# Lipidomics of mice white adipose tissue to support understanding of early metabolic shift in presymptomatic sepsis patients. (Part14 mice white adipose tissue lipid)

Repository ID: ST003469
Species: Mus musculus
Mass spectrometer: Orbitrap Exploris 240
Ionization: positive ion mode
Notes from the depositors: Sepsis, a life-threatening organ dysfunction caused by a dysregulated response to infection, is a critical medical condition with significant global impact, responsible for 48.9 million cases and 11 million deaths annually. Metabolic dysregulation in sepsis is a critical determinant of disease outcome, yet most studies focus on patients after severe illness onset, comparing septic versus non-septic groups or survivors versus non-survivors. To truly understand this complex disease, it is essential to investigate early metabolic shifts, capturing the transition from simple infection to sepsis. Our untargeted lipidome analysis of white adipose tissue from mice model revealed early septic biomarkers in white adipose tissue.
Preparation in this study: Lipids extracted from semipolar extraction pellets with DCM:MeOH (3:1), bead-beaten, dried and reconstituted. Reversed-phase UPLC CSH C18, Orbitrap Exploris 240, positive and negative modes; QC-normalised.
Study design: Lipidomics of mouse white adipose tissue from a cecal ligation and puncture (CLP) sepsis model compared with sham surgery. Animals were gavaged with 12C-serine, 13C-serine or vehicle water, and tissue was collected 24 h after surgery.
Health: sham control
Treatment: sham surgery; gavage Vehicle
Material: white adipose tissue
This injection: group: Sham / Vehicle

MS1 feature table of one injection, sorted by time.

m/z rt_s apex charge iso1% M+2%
866.225 437 5.8e5 - - -
881.284 437 5.0e5 - - -
865.231 437 4.4e5 - - -
910.219 438 1.5e6 1 84 91
940.231 438 5.7e5 1 92 70
893.304 438 5.0e5 1 84 44
224.128 439 1.0e6 - - -
817.213 439 4.0e5 1 39 -
906.315 439 1.6e6 1 83 71
815.213 439 4.8e5 - - -
1000.268 440 1.7e6 1 87 -
816.214 441 4.3e5 - - -
764.522 443 2.7e6 1 43 13
1074.287 443 6.6e5 1 95 95
862.287 443 2.7e6 1 82 69
630.510 443 4.7e5 1 34 -
984.236 448 3.6e5 - - -
1064.218 451 4.2e5 1 78 39
554.478 451 4.6e5 - - -
1166.135 451 3.7e5 1 64 -
815.214 452 6.7e5 - - -
761.131 453 8.4e5 - - -
879.157 453 4.1e5 - - -
859.127 453 5.3e5 - - -
355.070 454 1.1e6 1 26 17
761.110 454 9.8e5 - - -
761.274 454 8.8e5 - - -
915.196 454 8.3e5 1 48 -
823.176 454 5.0e5 - - -
748.184 454 3.8e5 - - -
878.240 454 2.5e6 - - -
834.219 454 1.0e6 - - -
690.215 454 7.2e5 1 48 -
973.166 454 5.2e5 1 91 -
728.143 454 5.0e5 - - -
823.167 454 4.9e5 - - -
792.231 454 4.4e5 - - -
727.143 454 4.3e5 - - -
714.250 454 4.2e5 - - -
808.585 455 5.0e6 1 53 16
